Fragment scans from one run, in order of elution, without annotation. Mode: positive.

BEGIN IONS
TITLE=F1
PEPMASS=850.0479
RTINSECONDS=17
175.987 4
228.908 3
257.947 2
299.925 3
319.934 2
320.918 2
451.960 3
543.942 2
563.964 3
655.968 5
675.983 11
808.003 100
809.006 16
850.045 15
END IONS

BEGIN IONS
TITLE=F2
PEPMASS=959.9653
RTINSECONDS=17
229.925 17
472.917 14
492.952 15
528.929 16
545.954 13
565.978 20
651.833 14
678.824 17
697.975 13
707.955 13
711.852 14
806.348 13
825.970 21
844.009 25
845.849 13
922.031 14
958.003 100
959.967 35
END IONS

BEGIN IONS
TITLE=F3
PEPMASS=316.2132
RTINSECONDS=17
102.073 9
102.092 71
123.116 14
124.115 9
136.928 9
171.013 8
181.086 9
202.875 9
206.133 9
211.063 11
216.123 27
217.130 8
245.059 17
247.088 32
271.083 9
285.983 10
286.040 10
316.214 100
END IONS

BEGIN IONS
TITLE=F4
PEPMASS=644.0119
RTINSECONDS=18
152.014 9
249.930 9
256.120 8
260.880 9
262.111 7
270.923 7
314.894 8
368.002 7
372.947 7
416.794 10
420.135 11
438.892 7
450.410 11
492.094 7
503.607 7
521.821 7
588.946 8
644.014 100
END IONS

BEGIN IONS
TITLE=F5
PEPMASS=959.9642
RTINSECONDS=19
211.090 12
248.919 12
288.838 14
329.196 11
375.065 11
395.070 11
414.773 11
451.119 12
480.022 11
503.081 12
565.973 11
585.100 11
597.023 11
721.970 12
749.960 12
862.804 15
957.995 100
959.962 43
END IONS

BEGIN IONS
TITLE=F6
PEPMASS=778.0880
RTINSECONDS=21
130.061 12
160.965 11
234.968 11
247.083 14
247.900 12
255.120 14
268.003 12
288.942 15
295.927 13
505.928 11
519.955 11
561.969 11
693.988 100
695.001 24
703.843 11
736.038 74
739.061 13
743.244 15
END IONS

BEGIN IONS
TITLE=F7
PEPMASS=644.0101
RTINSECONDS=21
140.066 77
174.964 64
211.063 95
275.148 85
307.987 97
310.021 64
331.215 95
385.068 64
440.920 100
469.001 82
476.876 82
495.157 69
501.095 85
502.925 69
544.648 87
554.096 72
585.982 67
625.804 74
END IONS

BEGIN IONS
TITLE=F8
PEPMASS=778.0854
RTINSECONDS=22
157.087 9
198.887 9
233.979 9
244.927 15
275.989 11
297.938 9
301.130 9
320.918 11
361.947 9
500.601 10
589.614 12
599.938 9
648.952 12
693.996 100
694.959 16
694.999 10
736.041 36
737.055 10
END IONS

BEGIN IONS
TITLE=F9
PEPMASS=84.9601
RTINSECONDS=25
84.047 37
84.082 15
84.961 100
85.042 11
END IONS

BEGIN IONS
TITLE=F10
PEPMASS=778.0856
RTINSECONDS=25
166.917 9
207.052 9
295.931 9
315.946 20
345.994 9
429.965 10
449.962 9
453.137 10
521.372 11
528.884 10
545.008 10
561.961 10
579.987 13
693.991 100
694.990 22
735.965 10
736.049 37
737.033 13
END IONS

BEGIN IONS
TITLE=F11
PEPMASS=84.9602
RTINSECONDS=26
84.031 13
84.045 17
84.931 8
84.960 100
85.064 11
END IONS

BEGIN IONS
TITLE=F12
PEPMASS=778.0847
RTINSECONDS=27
157.087 10
225.933 18
243.941 29
267.994 10
317.941 22
364.991 10
413.986 10
442.454 11
447.954 13
492.471 11
529.907 10
530.833 11
561.956 11
566.205 10
599.408 10
693.996 100
736.038 37
737.041 14
END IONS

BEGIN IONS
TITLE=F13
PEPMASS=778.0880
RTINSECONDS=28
165.946 12
223.130 15
306.847 13
310.755 11
403.140 12
449.959 17
469.957 11
499.475 14
581.971 12
650.801 12
693.994 100
736.046 74
736.107 12
737.050 13
737.083 15
738.042 12
739.980 14
778.090 35
END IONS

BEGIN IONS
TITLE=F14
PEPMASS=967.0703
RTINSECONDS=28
83.028 15
183.952 10
212.918 12
217.017 12
311.044 13
321.937 10
342.920 11
431.951 11
566.938 11
583.998 15
658.653 14
678.002 11
689.829 13
762.025 13
783.102 11
787.218 12
806.870 12
922.011 100
END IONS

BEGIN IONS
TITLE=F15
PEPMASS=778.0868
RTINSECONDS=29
149.948 13
208.927 12
225.929 12
287.995 12
337.944 12
372.912 11
386.926 14
404.240 11
472.747 11
515.514 14
561.965 22
591.958 11
595.387 15
639.970 15
647.973 15
693.994 100
694.052 18
736.052 26
END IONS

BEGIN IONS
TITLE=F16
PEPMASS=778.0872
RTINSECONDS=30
80.923 9
175.992 11
208.964 10
226.911 11
246.920 13
316.975 9
317.954 13
353.385 10
388.987 9
409.718 16
600.657 8
638.087 9
648.975 11
662.544 11
676.923 8
694.000 100
736.043 45
737.040 12
END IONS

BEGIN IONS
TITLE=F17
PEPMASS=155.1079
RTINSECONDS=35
80.993 22
81.033 17
81.071 16
108.987 19
109.058 16
109.100 100
110.103 19
125.098 20
131.000 15
135.948 18
137.091 14
155.107 28
END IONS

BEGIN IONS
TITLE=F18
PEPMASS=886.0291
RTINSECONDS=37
83.020 21
196.103 13
252.941 14
255.914 12
266.929 12
326.951 13
371.047 16
409.943 15
424.865 15
506.742 20
521.950 14
622.038 15
629.268 12
680.748 16
795.311 14
810.223 14
843.973 100
881.929 15
END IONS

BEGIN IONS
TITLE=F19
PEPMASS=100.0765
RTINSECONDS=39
99.045 3
100.076 100
END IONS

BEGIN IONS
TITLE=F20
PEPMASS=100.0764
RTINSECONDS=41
83.083 4
90.953 8
100.077 100
END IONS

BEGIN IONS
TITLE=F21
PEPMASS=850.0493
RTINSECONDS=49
216.954 4
236.962 4
245.936 7
248.917 4
250.921 3
319.936 6
460.993 3
479.957 3
563.966 4
583.964 3
604.857 4
655.987 4
675.985 7
808.004 100
808.967 3
809.019 17
810.020 4
850.051 20
END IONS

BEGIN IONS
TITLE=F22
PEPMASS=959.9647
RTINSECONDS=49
83.023 17
166.050 20
259.946 32
269.190 16
299.938 21
321.922 21
345.164 16
367.956 15
384.944 15
432.455 21
476.655 16
536.868 18
559.067 16
709.689 15
719.712 15
806.270 16
958.001 100
959.965 67
END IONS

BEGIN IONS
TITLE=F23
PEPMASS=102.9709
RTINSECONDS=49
79.020 22
84.960 100
85.022 5
88.024 11
END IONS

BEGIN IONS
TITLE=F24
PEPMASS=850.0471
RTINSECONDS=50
225.930 5
232.921 3
233.908 2
248.914 2
307.947 3
315.943 3
348.973 2
411.931 3
431.949 3
472.943 3
480.013 2
492.782 2
563.984 3
675.985 4
807.824 3
808.005 100
809.003 15
850.041 16
END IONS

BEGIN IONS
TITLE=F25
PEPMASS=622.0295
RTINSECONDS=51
227.925 3
242.927 3
245.937 2
246.923 4
250.910 3
267.943 3
287.949 4
288.930 3
289.944 4
309.953 2
351.957 2
393.970 3
413.973 3
415.979 3
477.992 8
540.004 11
558.015 6
622.031 100
END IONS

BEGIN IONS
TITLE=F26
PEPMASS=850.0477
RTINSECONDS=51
212.913 3
227.926 3
228.915 5
298.914 3
299.931 3
317.935 3
320.923 4
329.971 3
359.953 4
431.942 3
543.963 4
583.980 3
675.982 6
695.983 3
808.000 100
808.881 3
808.992 13
850.048 17
END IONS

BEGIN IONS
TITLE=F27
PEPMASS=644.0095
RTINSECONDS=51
244.098 11
245.087 10
259.077 14
274.912 8
300.149 11
344.943 17
351.157 8
359.254 12
403.004 8
442.875 10
497.105 10
510.875 14
518.023 10
561.019 14
596.910 8
616.656 7
640.718 9
644.012 100
END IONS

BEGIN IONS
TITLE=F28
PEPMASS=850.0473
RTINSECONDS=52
173.993 3
175.989 7
227.924 13
228.913 4
248.915 3
256.967 5
297.925 3
299.933 6
319.935 4
342.933 3
358.975 3
431.951 4
675.976 7
695.990 4
808.003 100
809.009 18
810.000 7
850.050 13
END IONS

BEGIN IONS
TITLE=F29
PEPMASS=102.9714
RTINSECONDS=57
79.020 14
84.960 100
85.010 10
85.025 13
88.029 14
90.947 10
END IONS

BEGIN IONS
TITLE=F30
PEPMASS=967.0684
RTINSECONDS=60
211.055 7
227.934 9
231.089 10
248.914 10
250.112 10
320.930 7
321.936 7
337.250 7
404.481 9
443.925 16
577.118 8
682.497 7
750.920 7
789.978 11
842.713 11
922.008 100
923.003 23
923.058 10
END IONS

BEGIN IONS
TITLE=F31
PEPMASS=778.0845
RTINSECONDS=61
80.949 14
215.059 13
228.905 17
243.938 23
297.926 12
318.941 14
322.828 14
347.191 15
406.036 13
412.984 17
429.950 32
449.966 22
470.979 14
516.808 19
545.775 13
693.985 100
694.990 50
736.031 31
END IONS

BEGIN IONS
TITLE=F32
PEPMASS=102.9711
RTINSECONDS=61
84.960 100
88.022 15
97.029 11
END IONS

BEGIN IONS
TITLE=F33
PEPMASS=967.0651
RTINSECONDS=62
195.894 9
227.937 9
229.920 8
250.905 6
302.051 10
314.954 10
339.941 7
431.953 6
442.804 8
463.991 7
468.065 8
514.907 7
536.863 8
677.983 16
745.226 7
909.022 8
922.020 100
923.022 15
END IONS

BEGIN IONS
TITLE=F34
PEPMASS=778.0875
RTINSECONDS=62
128.958 10
183.955 9
232.967 13
245.941 11
248.917 10
270.922 15
317.938 10
340.947 10
413.700 11
529.921 9
561.977 11
607.104 12
693.996 100
694.990 19
695.101 10
736.048 39
737.051 23
778.088 29
END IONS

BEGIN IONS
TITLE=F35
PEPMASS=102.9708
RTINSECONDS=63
84.961 100
85.006 5
88.001 11
88.025 10
93.020 17
END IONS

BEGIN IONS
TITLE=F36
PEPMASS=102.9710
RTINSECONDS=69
84.960 100
END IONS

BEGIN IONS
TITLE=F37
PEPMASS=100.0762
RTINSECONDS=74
80.507 19
100.076 100
END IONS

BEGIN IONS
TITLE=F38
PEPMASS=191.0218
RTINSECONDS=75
84.961 100
86.957 13
102.973 15
106.896 8
108.918 15
120.987 8
125.985 20
126.976 9
136.893 8
143.997 32
146.000 10
154.909 8
154.939 9
163.007 9
163.037 13
173.116 8
181.039 28
184.120 12
END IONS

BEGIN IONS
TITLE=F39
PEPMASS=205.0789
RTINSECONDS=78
84.960 100
90.950 10
118.945 10
118.979 9
119.940 10
123.084 10
131.021 13
138.952 9
143.963 11
144.995 9
145.017 20
145.108 8
163.029 53
169.088 11
179.028 18
181.016 10
181.041 15
187.034 8
END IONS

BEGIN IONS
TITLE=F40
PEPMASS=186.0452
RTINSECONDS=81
84.960 100
88.948 5
97.969 5
102.969 23
109.060 5
112.038 8
121.105 6
125.989 8
127.039 6
141.054 6
141.964 5
143.998 17
144.966 5
145.016 5
161.982 5
163.027 14
166.959 12
181.037 7
END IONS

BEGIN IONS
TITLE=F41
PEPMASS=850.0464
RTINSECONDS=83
162.963 5
210.919 4
228.913 16
232.922 4
236.963 7
245.941 8
246.918 6
299.923 6
319.933 9
334.915 4
543.962 7
563.979 5
655.972 5
675.985 17
676.992 5
807.997 100
809.004 14
850.050 12
END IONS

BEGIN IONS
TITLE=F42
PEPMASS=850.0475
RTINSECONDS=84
83.023 6
164.959 6
236.960 4
245.930 5
248.920 4
317.933 4
431.948 5
543.971 5
563.957 4
660.265 4
673.959 4
675.981 16
714.330 4
807.930 9
807.996 100
809.001 26
810.040 4
850.043 19
END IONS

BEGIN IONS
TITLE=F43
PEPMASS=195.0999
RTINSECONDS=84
84.959 100
88.953 36
99.002 38
102.948 33
124.031 74
130.965 60
133.009 34
134.976 31
135.047 54
136.047 37
136.960 53
165.996 58
166.994 43
167.019 44
168.924 31
179.022 42
183.065 46
189.051 44
END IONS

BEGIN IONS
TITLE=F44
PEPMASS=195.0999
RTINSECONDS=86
84.961 100
95.073 17
102.969 18
106.996 20
121.008 13
130.964 17
132.977 13
134.942 18
134.992 12
135.044 15
135.949 18
147.991 19
148.974 41
152.997 16
162.970 6
166.992 23
168.980 16
END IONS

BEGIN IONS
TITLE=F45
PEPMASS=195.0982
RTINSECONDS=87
84.960 32
85.032 6
88.949 5
99.019 10
102.970 10
118.943 14
130.968 21
142.130 7
148.975 22
149.015 9
149.129 8
153.964 10
164.080 15
166.986 26
183.094 10
195.101 100
END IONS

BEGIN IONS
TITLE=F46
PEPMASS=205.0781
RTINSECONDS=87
84.959 73
99.045 13
102.968 28
113.961 10
118.936 16
135.940 14
136.959 12
146.976 11
147.001 10
155.981 14
163.006 15
163.028 100
170.083 19
181.039 29
181.130 12
182.084 13
187.000 14
190.062 14
END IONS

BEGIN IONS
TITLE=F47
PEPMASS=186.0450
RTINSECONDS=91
81.070 10
83.023 8
84.960 100
85.063 6
96.997 7
97.968 10
99.949 6
102.970 9
125.987 17
126.973 10
139.961 8
144.000 22
146.021 6
150.902 6
151.111 7
162.006 6
163.030 24
181.036 12
END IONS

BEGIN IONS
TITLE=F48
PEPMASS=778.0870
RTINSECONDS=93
135.003 12
154.888 14
162.966 14
173.994 14
298.925 19
301.816 15
449.962 15
521.977 14
548.881 15
561.973 14
620.610 13
693.988 100
694.997 43
704.670 18
708.885 13
721.967 13
736.049 22
737.076 12
END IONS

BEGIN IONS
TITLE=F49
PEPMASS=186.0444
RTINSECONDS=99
80.899 5
83.974 9
84.961 100
97.970 8
102.972 6
115.077 6
116.967 7
124.088 5
125.984 22
134.969 7
140.982 6
144.002 11
144.987 5
161.013 7
166.109 9
169.029 8
181.044 15
181.951 12
END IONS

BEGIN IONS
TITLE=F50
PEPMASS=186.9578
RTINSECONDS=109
84.961 100
99.993 11
105.937 27
113.963 11
115.976 9
119.977 8
121.105 10
127.041 14
129.968 10
133.021 13
143.999 23
145.952 20
162.005 8
162.997 11
163.031 21
169.089 8
173.125 13
181.956 12
END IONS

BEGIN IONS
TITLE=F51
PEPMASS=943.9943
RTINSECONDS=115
238.150 10
378.886 5
416.824 5
478.876 6
497.051 5
504.020 4
508.004 6
528.860 5
557.067 5
575.933 5
643.967 7
658.985 7
757.349 6
789.102 6
823.045 6
929.833 4
941.489 11
943.985 100
END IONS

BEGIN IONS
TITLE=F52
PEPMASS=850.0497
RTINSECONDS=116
153.988 5
154.992 5
161.033 5
212.917 7
227.927 6
236.961 7
247.939 6
299.925 13
359.948 6
391.939 6
429.971 6
543.967 5
563.963 5
675.984 15
807.999 100
809.009 30
810.004 14
850.056 12
END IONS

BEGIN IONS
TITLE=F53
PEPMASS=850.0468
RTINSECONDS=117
212.921 10
226.919 5
227.931 7
234.982 5
245.895 7
247.939 7
256.965 8
288.062 6
299.922 5
320.919 6
453.959 6
525.478 6
675.981 7
695.991 6
807.995 100
809.001 26
809.250 5
850.045 24
END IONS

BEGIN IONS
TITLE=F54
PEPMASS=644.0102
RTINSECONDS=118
83.022 13
238.796 11
238.952 13
248.964 16
276.959 13
279.003 19
331.171 15
365.054 13
380.886 12
389.214 13
393.038 10
449.917 14
496.858 17
512.840 12
515.484 11
532.872 12
549.428 17
644.010 100
END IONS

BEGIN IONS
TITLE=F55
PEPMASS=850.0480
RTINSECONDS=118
134.021 5
166.958 5
227.929 10
246.919 6
272.009 5
297.931 6
299.937 7
306.247 5
350.968 6
431.940 7
484.879 6
655.958 5
675.976 14
700.931 5
807.996 100
809.006 20
810.004 8
850.059 21
END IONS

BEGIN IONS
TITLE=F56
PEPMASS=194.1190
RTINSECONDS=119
84.965 6
98.907 4
134.010 5
135.044 20
140.982 5
144.959 5
152.998 4
165.004 5
170.960 9
175.029 7
179.074 2
194.118 100
END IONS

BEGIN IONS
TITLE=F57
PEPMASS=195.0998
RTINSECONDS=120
84.963 11
93.075 14
107.083 12
116.999 14
125.005 6
133.075 11
135.044 100
136.050 28
136.069 14
138.066 28
141.965 12
151.098 14
154.971 11
155.971 6
167.978 11
168.918 11
190.001 7
195.100 56
END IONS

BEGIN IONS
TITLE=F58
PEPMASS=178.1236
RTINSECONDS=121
83.048 18
84.957 14
95.016 20
116.004 13
116.988 14
117.055 13
119.055 12
125.001 14
134.987 16
135.099 12
137.035 11
140.025 11
147.102 15
150.014 14
154.998 11
162.095 15
167.028 13
178.125 100
END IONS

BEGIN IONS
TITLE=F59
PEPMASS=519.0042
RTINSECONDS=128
178.984 22
190.999 23
219.962 28
265.106 24
313.785 19
322.755 25
329.991 32
340.993 24
394.140 23
414.936 28
432.074 20
442.500 25
483.220 19
498.497 24
498.714 21
498.999 22
502.750 22
507.499 100
END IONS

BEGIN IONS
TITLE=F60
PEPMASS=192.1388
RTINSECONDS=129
84.958 11
95.017 12
105.068 20
114.948 8
115.957 9
118.943 11
133.065 21
134.980 8
135.046 38
144.992 11
145.012 17
149.952 11
155.033 9
162.995 12
176.050 9
181.024 9
183.008 7
192.142 100
END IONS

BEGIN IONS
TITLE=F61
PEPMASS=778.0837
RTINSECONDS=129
83.013 12
132.984 13
153.991 17
235.979 12
243.938 18
246.924 20
317.938 12
335.948 14
375.868 13
466.864 13
478.959 12
531.912 14
576.912 16
693.993 100
695.011 26
736.008 14
737.052 31
778.085 16
END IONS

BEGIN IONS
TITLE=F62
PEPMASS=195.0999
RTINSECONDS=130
90.049 14
100.992 15
131.007 16
133.955 13
135.043 71
139.116 13
143.152 21
146.978 17
151.976 11
159.086 20
170.108 16
170.988 13
171.948 18
178.979 16
185.987 12
188.993 18
191.133 14
195.100 100
END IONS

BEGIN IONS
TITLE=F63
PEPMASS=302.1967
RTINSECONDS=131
102.091 51
123.114 16
136.932 20
149.133 16
193.137 17
202.961 14
203.009 18
216.121 17
218.998 21
234.022 24
235.077 13
243.015 15
247.086 24
248.894 13
289.963 14
291.080 13
292.991 17
302.199 100
END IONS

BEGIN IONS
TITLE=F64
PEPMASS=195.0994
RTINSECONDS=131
84.962 6
85.030 7
99.003 8
106.990 8
108.965 8
116.932 10
123.964 6
135.003 15
135.044 19
136.048 20
136.881 6
137.059 7
138.069 11
141.973 11
152.063 6
176.039 8
177.075 7
195.100 100
END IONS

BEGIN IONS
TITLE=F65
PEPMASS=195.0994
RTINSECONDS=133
104.988 6
113.965 5
127.056 5
130.969 5
131.003 6
132.052 6
135.053 5
135.120 5
137.101 8
138.070 5
141.973 7
153.038 8
166.986 6
167.991 6
172.987 5
173.087 6
179.075 5
195.100 100
END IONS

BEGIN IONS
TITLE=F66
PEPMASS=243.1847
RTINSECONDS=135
84.959 22
91.058 8
102.096 17
111.083 8
121.031 7
123.117 14
145.052 15
158.967 9
162.079 7
163.003 7
168.035 8
173.120 8
177.982 13
193.139 37
194.069 8
202.109 16
202.905 10
243.182 100
END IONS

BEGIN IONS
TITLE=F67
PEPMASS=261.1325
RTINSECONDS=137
98.941 10
123.080 9
129.894 8
135.945 8
141.960 18
169.013 9
173.169 11
182.976 8
187.069 17
190.022 9
192.046 9
192.968 7
203.071 9
205.062 9
227.039 10
235.091 13
253.102 11
261.132 100
END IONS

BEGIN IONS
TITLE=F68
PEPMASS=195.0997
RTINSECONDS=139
83.011 5
98.984 9
110.071 9
112.996 7
124.124 7
130.986 6
133.928 7
135.018 7
135.044 35
136.985 7
138.064 6
149.134 7
159.088 9
165.024 7
170.988 7
181.168 7
186.120 9
195.100 100
END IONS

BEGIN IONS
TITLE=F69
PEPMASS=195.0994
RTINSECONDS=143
97.993 13
122.032 15
122.073 10
135.045 58
138.065 20
140.039 16
141.969 11
142.985 17
143.114 13
146.986 10
152.973 16
153.038 13
160.060 12
176.076 8
180.072 11
180.998 10
183.067 13
195.100 100
END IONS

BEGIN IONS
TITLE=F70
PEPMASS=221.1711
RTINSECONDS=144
118.944 8
123.119 18
129.980 7
141.078 9
163.081 10
164.934 9
166.988 12
178.127 7
180.921 6
184.022 7
187.026 6
193.895 9
221.169 100
END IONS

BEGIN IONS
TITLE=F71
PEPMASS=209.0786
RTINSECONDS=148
79.000 13
84.960 11
93.070 14
106.992 10
115.053 13
120.964 18
121.065 12
125.094 14
150.933 11
163.028 18
167.036 11
168.954 12
185.116 16
193.199 12
194.131 11
195.995 17
199.003 10
209.077 100
END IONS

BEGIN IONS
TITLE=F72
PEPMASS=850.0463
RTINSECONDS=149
167.938 7
212.919 7
227.927 5
245.932 9
267.986 4
297.931 4
319.932 6
411.938 8
520.783 6
523.952 5
543.955 5
581.992 5
651.299 5
807.915 6
807.997 100
809.013 17
809.105 5
850.051 21
END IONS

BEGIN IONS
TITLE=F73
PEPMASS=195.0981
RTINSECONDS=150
97.992 40
107.050 43
108.989 45
116.016 37
133.086 62
135.045 92
139.068 48
141.137 32
145.920 41
145.983 55
157.037 56
162.007 39
167.042 46
168.039 49
168.988 57
177.130 100
179.068 41
179.105 41
END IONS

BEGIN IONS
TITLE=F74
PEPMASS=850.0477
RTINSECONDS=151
143.982 4
225.967 3
227.926 7
235.989 4
259.944 5
320.921 10
359.942 6
388.994 3
439.426 4
543.952 5
589.568 4
655.979 4
675.980 22
695.984 4
807.466 5
808.000 100
809.003 21
850.042 10
END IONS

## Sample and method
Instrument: maXis 4G
Run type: blank
Data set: Nobel twin study blood plasma
